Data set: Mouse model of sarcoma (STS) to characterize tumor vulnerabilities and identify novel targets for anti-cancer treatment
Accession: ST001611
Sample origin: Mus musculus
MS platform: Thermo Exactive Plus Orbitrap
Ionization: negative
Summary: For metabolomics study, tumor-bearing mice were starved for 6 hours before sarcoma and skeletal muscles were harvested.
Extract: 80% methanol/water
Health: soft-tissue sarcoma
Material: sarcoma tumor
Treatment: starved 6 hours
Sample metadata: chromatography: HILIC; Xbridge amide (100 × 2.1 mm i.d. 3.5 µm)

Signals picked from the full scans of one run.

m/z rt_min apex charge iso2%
186.026 8.03 2.7e4 - -
400.042 8.03 2.6e4 - -
125.001 8.03 2.3e4 - -
116.934 8.03 2.1e4 - -
357.948 8.03 2.1e4 - -
228.099 8.03 2.0e4 - -
229.023 8.05 2.2e5 - -
161.057 8.05 1.6e5 - -
202.083 8.05 1.6e5 - -
111.020 8.05 1.3e5 - -
431.191 8.05 1.2e5 - -
251.005 8.05 1.2e5 - -
415.220 8.05 1.2e5 - -
342.140 8.05 9.6e4 - -
320.158 8.05 8.5e4 - -
301.113 8.05 7.5e4 - -
558.218 8.05 6.4e4 - -
304.188 8.05 5.5e4 - -
227.115 8.05 4.1e4 - -
132.043 8.05 3.9e4 - -
236.031 8.05 3.6e4 - -
522.135 8.05 3.3e4 - -
296.125 8.05 3.3e4 - -
146.025 8.05 3.3e4 - -
453.175 8.05 2.7e4 - -
144.103 8.07 2.5e5 - -
294.047 8.07 2.4e5 - -
315.108 8.07 1.7e5 - -
196.070 8.07 1.6e5 - -
487.178 8.07 1.5e5 1 -
349.184 8.07 1.4e5 - -
157.062 8.07 1.3e5 - -
446.152 8.07 1.3e5 1 -
256.091 8.07 1.3e5 - -
175.086 8.07 1.1e5 - -
132.080 8.07 1.1e5 - -
556.166 8.07 8.4e4 - -
333.215 8.07 7.0e4 - -
506.166 8.07 6.3e4 - -
213.049 8.07 6.2e4 - -
153.028 8.07 6.0e4 - -
263.161 8.07 4.9e4 - -
523.057 8.07 4.7e4 - -
328.124 8.07 4.3e4 - -
418.149 8.07 3.3e4 - -
290.172 8.07 3.1e4 - -
310.021 8.07 2.9e4 - -
306.142 8.07 2.6e4 - -
176.944 8.07 2.1e4 - -
289.035 8.07 2.1e4 - -
180.067 8.07 1.7e4 - -
516.204 8.09 1.9e5 1 -
441.103 8.09 1.3e5 1 -
473.163 8.09 1.3e5 - -
158.119 8.09 6.5e4 - -
162.077 8.09 6.5e4 - -
324.124 8.09 6.2e4 - -
601.139 8.09 5.3e4 - -
466.124 8.09 5.0e4 - -
320.129 8.09 4.3e4 - -
219.099 8.09 4.0e4 - -
115.040 8.09 3.8e4 - -
198.054 8.09 3.5e4 - -
258.110 8.09 2.4e4 - -
192.991 8.09 1.8e4 - -
305.136 8.09 1.7e4 - -
169.073 8.09 1.5e4 - -
141.010 8.09 1.3e4 - -
401.131 8.11 3.2e5 - -
482.128 8.11 9.7e4 1 -
101.024 8.11 9.4e4 - -
399.200 8.11 8.5e4 - -
211.001 8.11 6.2e4 - -
281.088 8.11 6.1e4 - -
222.015 8.11 5.1e4 - -
263.077 8.11 4.7e4 - -
472.178 8.11 4.1e4 - -
178.960 8.11 3.9e4 - -
513.123 8.11 3.2e4 - -
689.160 8.11 2.9e4 - -
277.057 8.11 2.7e4 - -
238.076 8.11 2.5e4 - -
119.035 8.11 2.4e4 - -
152.044 8.11 2.3e4 - -
101.061 8.11 1.8e4 - -
131.035 8.11 1.7e4 - -
531.123 8.11 1.4e4 - -
321.131 8.13 1.6e5 1 -
143.035 8.13 9.4e4 - -
188.068 8.13 8.1e4 - -
227.202 8.13 5.3e4 - -
537.062 8.13 4.7e4 - -
194.938 8.13 4.5e4 - -
578.184 8.13 3.5e4 - -
303.070 8.13 3.4e4 - -
243.048 8.13 3.2e4 - -
238.981 8.13 2.4e4 - -
265.075 8.13 1.9e4 - -
281.249 8.13 1.7e4 - -
208.083 8.13 1.4e4 - -
150.002 8.13 1.3e4 - -
714.169 8.15 8.2e4 - -
241.059 8.15 6.8e4 - -
496.178 8.15 4.1e4 - -
628.709 8.15 3.1e4 - -
527.102 8.15 2.5e4 - -
419.108 8.15 1.7e4 - -
367.065 8.17 1.0e5 - -
236.948 8.17 5.1e4 - -
511.107 8.17 4.3e4 - -
313.152 8.17 2.9e4 - -
284.268 8.17 2.8e4 - -
202.029 8.17 1.9e4 - -
227.005 8.17 1.9e4 - -
170.057 8.17 1.9e4 - -
448.004 8.17 1.7e4 - -
258.038 8.17 1.7e4 - -
220.179 8.17 1.6e4 - -
206.968 8.17 1.6e4 - -
242.115 8.17 1.5e4 - -
171.020 8.17 1.3e4 - -
183.102 8.17 1.1e4 - -
564.977 8.17 9.9e3 - -
140.047 8.17 9.5e3 - -
299.015 8.19 2.5e5 - -
201.038 8.19 2.4e5 - -
225.062 8.19 2.3e5 - -
252.039 8.19 2.0e5 1 -
117.019 8.19 1.6e5 - -
159.030 8.19 1.5e5 - -
221.012 8.19 1.4e5 - -
145.098 8.19 1.3e5 - -
177.041 8.19 8.9e4 - -
113.024 8.19 8.6e4 - -
320.075 8.19 8.2e4 - -
136.964 8.19 6.7e4 - -
254.913 8.19 6.5e4 - -
196.895 8.19 6.3e4 - -
215.033 8.19 6.2e4 - -
137.036 8.19 6.1e4 - -
254.959 8.19 6.0e4 - -
274.021 8.19 5.7e4 - -
155.010 8.19 5.6e4 - -
337.046 8.19 5.4e4 - -
246.950 8.19 5.3e4 - -
310.126 8.19 4.6e4 - -
236.903 8.19 4.6e4 - -
285.019 8.19 4.4e4 - -
144.045 8.19 4.3e4 - -
362.122 8.19 4.0e4 - -
217.012 8.19 3.9e4 - -
126.905 8.19 3.7e4 - -
321.068 8.19 3.6e4 - -
314.989 8.19 3.6e4 - -
323.092 8.19 3.4e4 - -
311.110 8.19 3.3e4 - -
325.125 8.19 3.1e4 - -
219.049 8.19 3.0e4 - -
202.939 8.19 2.9e4 - -
281.070 8.19 2.9e4 - -
314.076 8.19 2.9e4 - -
254.088 8.19 2.7e4 - -
175.025 8.19 2.5e4 - -
235.014 8.19 2.4e4 - -
198.983 8.19 2.3e4 - -
281.005 8.19 2.2e4 - -
164.072 8.19 2.2e4 - -
245.028 8.19 2.2e4 - -
342.058 8.19 2.1e4 - -
217.030 8.19 2.0e4 - -
204.099 8.19 2.0e4 - -
123.902 8.19 1.9e4 - -
123.009 8.19 1.8e4 - -
110.036 8.19 1.8e4 - -
244.094 8.19 1.8e4 - -
118.041 8.19 1.7e4 - -
157.087 8.19 1.7e4 - -
226.942 8.19 1.7e4 - -
273.120 8.19 1.6e4 - -
558.065 8.19 1.5e4 - -
423.030 8.19 1.4e4 - -
168.981 8.19 1.3e4 - -
280.036 8.21 1.9e5 1 -
155.059 8.21 5.9e4 - -
341.147 8.21 4.8e4 - -
178.072 8.21 4.3e4 - -
227.055 8.21 4.1e4 - -
286.189 8.21 3.6e4 - -
357.142 8.21 2.8e4 - -
263.038 8.21 2.8e4 - -
136.052 8.21 2.2e4 - -
434.865 8.21 2.0e4 - -
171.066 8.21 1.6e4 - -
412.883 8.21 1.6e4 - -
160.016 8.21 1.5e4 - -
530.105 8.21 1.4e4 - -
112.041 8.21 1.3e4 - -
123.969 8.21 1.2e4 - -
234.914 8.21 1.1e4 - -
156.936 8.21 1.0e4 - -
297.157 8.23 2.4e5 1 -
264.109 8.23 2.4e5 1 -
122.970 8.23 2.0e5 - -
211.084 8.23 1.2e5 - -
236.065 8.23 3.6e4 - -
362.086 8.23 3.3e4 - -
191.030 8.23 2.9e4 - -
336.888 8.23 2.9e4 - -
416.022 8.23 2.4e4 - -
155.002 8.23 2.0e4 - -
201.088 8.23 1.6e4 - -
395.134 8.23 1.6e4 - -
283.030 8.23 1.5e4 - -
365.051 8.23 1.2e4 - -
256.996 8.23 1.2e4 - -
191.108 8.23 1.1e4 - -
169.087 8.23 8.3e3 - -
366.063 8.25 2.0e5 - -
176.044 8.25 9.9e4 - -
122.985 8.25 5.2e4 - -
191.013 8.25 3.5e4 - -
255.110 8.25 3.2e4 - -
290.068 8.25 2.5e4 - -
228.064 8.25 2.4e4 - -
171.103 8.25 2.3e4 - -
284.125 8.25 2.0e4 - -
219.007 8.25 1.5e4 - -
158.989 8.25 1.4e4 - -
378.013 8.25 1.3e4 - -
344.183 8.25 1.3e4 - -
286.104 8.25 1.2e4 - -
153.067 8.25 1.1e4 - -
293.176 8.25 1.1e4 - -
156.991 8.28 1.6e5 - -
250.093 8.28 1.2e5 - -
182.059 8.28 1.1e5 - -
405.092 8.28 7.6e4 - -
244.059 8.28 6.7e4 - -
178.945 8.28 5.4e4 - -
236.078 8.28 4.8e4 - -
572.306 8.28 3.9e4 - -
172.958 8.28 3.8e4 - -
180.941 8.28 3.0e4 - -
161.010 8.28 2.8e4 - -
154.070 8.28 2.7e4 - -
213.099 8.28 2.2e4 - -
116.929 8.28 2.2e4 - -
214.939 8.28 2.0e4 - -
196.929 8.28 1.9e4 - -
384.996 8.28 1.8e4 - -
230.022 8.28 9.4e3 - -
119.017 8.30 2.0e5 1 -
493.167 8.30 7.8e4 - -
433.147 8.30 4.9e4 - -
302.147 8.30 4.4e4 - -
299.136 8.30 4.3e4 - -
392.073 8.30 2.6e4 - -
147.041 8.30 2.5e4 - -
172.142 8.30 2.4e4 - -
238.911 8.30 2.2e4 - -
200.955 8.30 2.1e4 - -
134.973 8.30 2.1e4 - -
127.001 8.30 2.0e4 - -
143.071 8.30 2.0e4 - -
143.021 8.30 2.0e4 - -
152.927 8.30 1.9e4 - -
154.947 8.30 1.8e4 - -
192.018 8.30 1.6e4 - -
176.949 8.30 1.4e4 - -
117.004 8.30 1.3e4 - -
337.128 8.30 1.3e4 - -
141.023 8.30 1.2e4 - -
247.049 8.30 1.0e4 - -
145.051 8.30 9.7e3 - -
192.103 8.30 8.5e3 - -
132.982 8.32 7.0e4 - -
370.174 8.32 5.5e4 - -
236.992 8.32 2.9e4 - -
232.975 8.32 2.1e4 - -
202.988 8.32 2.1e4 - -
175.996 8.32 1.7e4 - -
181.009 8.32 1.4e4 - -
278.047 8.32 1.3e4 - -
349.144 8.32 1.3e4 - -
280.104 8.34 2.0e5 - -
382.136 8.34 1.4e5 - -
263.055 8.36 1.6e5 - -
274.141 8.36 1.4e5 - -
408.166 8.36 7.5e4 - -
383.089 8.36 6.9e4 - -
350.114 8.36 4.8e4 - -
241.094 8.36 4.6e4 - -
103.040 8.36 3.7e4 - -
161.083 8.36 2.8e4 - -
108.057 8.36 1.2e4 - -
473.188 8.38 3.2e5 - -
334.126 8.38 2.3e5 1 -
163.099 8.38 1.5e5 - -
266.087 8.38 1.3e5 - -
573.148 8.38 1.0e5 - -
207.089 8.38 8.9e4 - -
164.083 8.38 6.3e4 - -
129.092 8.38 4.6e4 - -
426.162 8.40 8.8e4 - -
233.074 8.40 8.2e4 - -
599.197 8.40 7.5e4 - -
356.158 8.40 6.3e4 - -
662.305 8.40 5.3e4 - -
520.227 8.40 1.6e4 - -
517.194 8.42 3.2e5 1 -
380.135 8.42 2.4e5 - -
397.104 8.42 2.4e5 - -
422.181 8.42 2.3e5 1 -
587.163 8.42 1.5e5 1 -
151.051 8.42 1.4e5 - -
381.127 8.42 1.2e5 - -
253.130 8.42 1.0e5 - -
305.069 8.42 9.2e4 - -
394.185 8.42 8.2e4 - -
119.811 8.42 6.4e4 - -
729.271 8.44 3.1e5 1 -
260.125 8.44 1.6e5 - -
514.299 8.44 1.4e5 - -
375.048 8.44 8.2e4 - -
178.099 8.44 8.1e4 - -
499.144 8.44 6.5e4 - -
169.075 8.44 5.5e4 - -
283.097 8.44 5.0e4 - -
425.130 8.46 3.4e5 1 -
323.097 8.46 2.9e5 - -
221.067 8.46 2.5e5 - -
443.141 8.46 1.7e5 - -
126.031 8.46 1.6e5 - -
339.072 8.46 9.1e4 - -
277.070 8.46 8.8e4 - -
549.167 8.46 7.0e4 - -
281.088 8.46 7.0e4 - -
126.056 8.46 6.4e4 - -
194.057 8.46 6.0e4 - -
113.024 8.46 4.3e4 - -
256.105 8.46 4.0e4 - -
863.247 8.46 3.8e4 - -
412.146 8.46 3.5e4 - -
403.122 8.46 1.9e4 - -
131.035 8.46 1.2e4 - -
217.119 8.48 1.6e5 - -
239.017 8.48 8.3e4 - -
295.072 8.48 7.0e4 - -
101.024 8.48 6.4e4 - -
343.100 8.48 5.5e4 - -
143.035 8.48 5.3e4 - -
301.089 8.48 5.3e4 - -
405.102 8.48 4.7e4 - -
645.188 8.48 3.7e4 - -
250.080 8.48 3.1e4 - -
362.051 8.48 2.8e4 - -
173.016 8.48 2.6e4 - -
480.184 8.50 1.7e5 1 -
280.036 8.50 3.0e4 - -
284.268 8.50 2.6e4 - -
585.165 8.50 2.6e4 - -
304.229 8.50 2.5e4 - -
220.179 8.50 1.5e4 - -
199.170 8.52 5.5e4 1 -
148.063 8.52 4.4e4 - -
302.111 8.52 2.5e4 - -
173.009 8.52 2.4e4 - -
229.012 8.52 2.1e4 - -
132.030 8.52 2.1e4 - -
165.041 8.52 1.8e4 - -
263.475 8.52 1.7e4 - -
416.167 8.52 1.7e4 - -
244.059 8.52 1.7e4 - -
158.127 8.52 1.6e4 - -
101.061 8.52 1.6e4 - -
381.056 8.52 1.5e4 - -
322.045 8.52 1.4e4 - -
171.066 8.52 1.3e4 - -
169.046 8.52 1.3e4 - -
123.902 8.52 1.2e4 - -
125.024 8.52 1.1e4 - -
164.072 8.52 1.1e4 - -
174.088 8.52 1.0e4 - -
324.093 8.52 9.8e3 - -
145.051 8.52 9.1e3 - -
221.060 8.54 5.2e4 - -
369.022 8.54 5.1e4 - -
178.945 8.54 4.9e4 - -
267.073 8.54 3.2e4 - -
301.081 8.54 3.0e4 - -
349.045 8.54 2.9e4 - -
172.142 8.54 2.2e4 - -
270.003 8.54 2.0e4 - -
236.948 8.54 2.0e4 - -
157.087 8.54 1.9e4 - -
118.952 8.54 1.7e4 - -
153.067 8.54 1.6e4 - -
141.011 8.54 1.5e4 - -
240.001 8.54 1.4e4 - -
154.055 8.54 1.4e4 - -
